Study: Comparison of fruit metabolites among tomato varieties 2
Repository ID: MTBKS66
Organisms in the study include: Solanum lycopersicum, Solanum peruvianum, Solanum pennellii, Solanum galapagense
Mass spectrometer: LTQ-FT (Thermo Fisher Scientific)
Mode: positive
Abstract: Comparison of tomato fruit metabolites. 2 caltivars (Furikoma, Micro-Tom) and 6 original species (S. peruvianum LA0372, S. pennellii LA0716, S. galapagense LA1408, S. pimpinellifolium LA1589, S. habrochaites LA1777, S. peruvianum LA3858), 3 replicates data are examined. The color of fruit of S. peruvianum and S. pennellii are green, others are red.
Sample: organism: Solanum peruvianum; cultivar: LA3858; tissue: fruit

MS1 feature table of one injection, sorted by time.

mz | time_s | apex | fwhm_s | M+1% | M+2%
376.041 | 642 | 1.7e4 | 86 | - | -
162.076 | 642 | 9.2e3 | 11 | - | -
551.852 | 642 | 6.2e3 | 36 | - | -
394.310 | 642 | 4.9e3 | 17 | - | -
206.066 | 644 | 2.7e4 | 11 | - | -
198.185 | 644 | 1.5e4 | 32 | - | -
206.102 | 644 | 8.1e3 | 11 | - | -
215.850 | 646 | 6.4e3 | 15 | - | -
551.351 | 648 | 8.3e3 | 34 | - | -
753.064 | 648 | 6.3e3 | 64 | - | -
236.114 | 648 | 4.4e3 | 27 | - | -
1146.750 | 649 | 8.5e3 | 61 | - | -
171.076 | 651 | 8.4e3 | 10 | - | -
751.067 | 651 | 3.9e3 | 10 | - | -
195.088 | 653 | 1.9e4 | 36 | - | -
324.207 | 653 | 1.1e4 | 11 | - | -
539.615 | 653 | 7.4e3 | 10 | - | -
1139.649 | 653 | 6.5e3 | 33 | - | -
309.998 | 655 | 9.9e3 | 87 | - | -
250.209 | 655 | 6.8e3 | 80 | - | -
268.061 | 655 | 4.4e3 | 15 | - | -
307.083 | 657 | 2.3e4 | 6 | - | -
381.035 | 657 | 1.4e4 | 101 | - | -
239.212 | 657 | 4.8e3 | 10 | - | -
378.045 | 657 | 4.6e3 | 34 | - | -
607.264 | 657 | 4.4e3 | 15 | - | -
266.232 | 659 | 2.4e4 | 8 | - | -
539.626 | 659 | 8.8e3 | 12 | - | -
380.036 | 659 | 5.6e3 | 30 | - | -
810.445 | 661 | 4.4e3 | 15 | - | -
171.076 | 661 | 4.0e3 | 8 | - | -
307.584 | 663 | 2.8e4 | 8 | - | -
252.217 | 663 | 1.4e4 | 27 | - | -
308.081 | 665 | 2.5e4 | 15 | 27 | -
1147.755 | 665 | 5.3e3 | 30 | - | -
279.159 | 667 | 6.8e3 | 55 | - | -
613.158 | 669 | 4.7e4 | 13 | 15 | -
308.082 | 669 | 2.7e4 | 8 | 25 | -
818.912 | 669 | 1.3e4 | 93 | - | -
810.876 | 669 | 1.1e4 | 112 | - | -
